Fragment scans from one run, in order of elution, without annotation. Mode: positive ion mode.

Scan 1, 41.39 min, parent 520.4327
Mz = { 264.3271, 433.4125, 457.1807, 460.3882, 461.1329, 462.3648, 463.4059, 502.4451, 503.3768, 504.2976 };
int = { 96, 54, 51, 123, 55, 85, 43, 439, 999, 100 };

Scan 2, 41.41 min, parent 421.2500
Mz = { 155.0560, 276.3069, 277.2426, 293.2767, 350.2505, 361.2800, 363.1983, 385.3817, 403.2970, 404.4738 };
int = { 202, 135, 164, 120, 129, 205, 204, 152, 999, 194 };

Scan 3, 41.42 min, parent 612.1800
Mz = { 149.0442, 221.0834, 239.0939, 285.0086, 287.0055, 299.0607, 301.0577, 355.0686, 356.0692, 357.0663 };
int = { 234, 264, 189, 256, 190, 199, 147, 607, 382, 999 };

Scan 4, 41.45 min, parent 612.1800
Mz = { 221.0869, 281.1508, 283.1263, 355.0996, 356.1747, 357.1137, 373.1307, 579.2191, 594.6868, 595.4041 };
int = { 34, 43, 44, 490, 334, 999, 52, 91, 62, 100 };

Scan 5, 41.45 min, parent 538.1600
Mz = { 149.0444, 167.0549, 281.0503, 282.0507, 283.0472, 299.0607, 300.0612, 301.0581, 361.0249, 417.0336 };
int = { 669, 235, 477, 231, 527, 859, 335, 999, 196, 906 };

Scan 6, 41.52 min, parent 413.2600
Mz = { 255.1720, 269.1606, 273.2679, 283.1747, 301.1382, 302.2099, 313.1850, 353.0667, 395.1805, 396.3004 };
int = { 432, 319, 203, 149, 942, 159, 160, 316, 999, 226 };

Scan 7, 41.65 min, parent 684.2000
Mz = { 149.0443, 167.0547, 221.0833, 225.0421, 239.0938, 285.0087, 299.0604, 341.0165, 355.0681, 359.0272 };
int = { 475, 137, 335, 392, 223, 375, 213, 437, 251, 999 };

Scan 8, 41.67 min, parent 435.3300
Mz = { 98.9839, 109.1009, 123.0803, 123.1162, 149.0237, 208.9521, 210.9494, 212.9452, 322.9170, 377.3799 };
int = { 999, 55, 32, 33, 24, 73, 263, 79, 26, 24 };

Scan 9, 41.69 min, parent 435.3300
Mz = { 127.0118, 290.1310, 291.1338, 321.0068, 322.9285, 324.9199, 377.3351, 399.3437, 417.3457, 418.2722 };
int = { 146, 160, 238, 230, 795, 221, 222, 211, 999, 168 };

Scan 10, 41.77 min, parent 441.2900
Mz = { 269.0969, 283.1587, 315.2400, 357.1771, 367.2969, 381.2504, 383.2382, 405.3239, 423.3859, 424.3329 };
int = { 200, 203, 335, 241, 227, 506, 197, 147, 999, 180 };

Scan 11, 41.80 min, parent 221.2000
Mz = { 122.8335, 136.1561, 161.1898, 163.1312, 165.1198, 177.1517, 179.1793, 193.1291, 203.1372, 203.8206 };
int = { 47, 30, 102, 227, 215, 29, 113, 144, 999, 141 };

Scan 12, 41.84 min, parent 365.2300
Mz = { 239.2549, 249.2001, 263.2016, 265.1309, 303.2110, 305.1908, 307.3025, 329.2928, 347.3008, 348.1982 };
int = { 88, 82, 98, 78, 106, 149, 161, 137, 999, 264 };

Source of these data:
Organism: Homo sapiens
Instrument: LTQ Orbitrap Velos
Preparation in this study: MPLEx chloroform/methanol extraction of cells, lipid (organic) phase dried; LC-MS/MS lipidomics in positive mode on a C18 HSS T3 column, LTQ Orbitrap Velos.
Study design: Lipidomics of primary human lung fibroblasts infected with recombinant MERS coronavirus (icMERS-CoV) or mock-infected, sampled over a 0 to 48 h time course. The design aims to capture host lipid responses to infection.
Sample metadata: method: lipidomics LC-MS/MS, HSST3 column, positive mode; time: 36 h; material: primary lung fibroblasts; treatment: icMERS-CoV infection
Study: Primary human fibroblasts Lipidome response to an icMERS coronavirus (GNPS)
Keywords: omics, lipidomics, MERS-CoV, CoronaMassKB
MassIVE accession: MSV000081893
